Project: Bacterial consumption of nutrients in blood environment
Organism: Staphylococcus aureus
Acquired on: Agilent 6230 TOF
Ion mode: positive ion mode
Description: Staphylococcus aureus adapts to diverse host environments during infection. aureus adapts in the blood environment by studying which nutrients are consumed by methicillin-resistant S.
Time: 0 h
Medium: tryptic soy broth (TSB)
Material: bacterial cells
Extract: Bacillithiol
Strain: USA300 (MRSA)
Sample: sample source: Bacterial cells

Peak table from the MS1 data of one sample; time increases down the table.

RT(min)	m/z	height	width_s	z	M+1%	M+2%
17.19	287.093	1.1e4	9	-	-	-
17.21	300.116	9.0e3	11	-	-	-
17.23	210.096	2.1e4	67	-	-	-
17.24	322.185	1.8e4	43	-	-	-
17.24	157.021	1.7e4	12	-	-	-
17.24	285.112	1.3e4	6	-	-	-
17.24	311.150	1.2e4	24	-	-	-
17.24	196.089	1.2e4	29	-	-	-
17.24	314.000	1.1e4	10	-	-	-
17.24	310.057	1.1e4	102	-	-	-
17.24	273.081	1.0e4	36	-	-	-
17.24	175.032	1.0e4	37	-	-	-
17.26	322.243	8.7e3	9	-	-	-
17.28	203.061	2.2e4	17	-	-	-
17.28	205.053	1.3e4	23	-	-	-
17.28	277.103	1.1e4	9	-	-	-
17.28	216.083	9.2e3	6	-	-	-
17.29	127.069	3.2e4	10	-	-	-
17.29	262.086	1.3e4	14	-	-	-
17.29	248.080	1.3e4	22	-	-	-
17.29	268.125	8.9e3	62	-	-	-
17.29	224.101	8.3e3	49	-	-	-
17.31	219.131	8.3e3	17	-	-	-
17.31	218.143	7.5e3	6	-	-	-
17.33	413.237	9.2e3	37	-	-	-
17.34	158.996	1.5e4	47	-	-	-
17.34	216.078	9.7e3	8	-	-	-
17.36	322.191	1.9e4	11	-	-	-
17.36	142.072	1.1e4	12	-	-	-
17.38	278.211	2.3e4	122	-	-	-
17.38	199.089	1.2e4	53	-	-	-
17.38	204.027	1.0e4	6	-	-	-
17.38	219.139	7.3e3	7	-	-	-
17.39	233.074	1.8e4	11	-	-	-
17.41	215.112	2.1e4	30	-	-	-
17.41	232.105	1.6e4	31	-	-	-
17.41	297.148	7.7e3	32	-	-	-
17.43	177.086	1.2e4	64	-	-	-
17.43	276.992	9.7e3	56	-	-	-
17.43	218.147	7.2e3	10	-	-	-
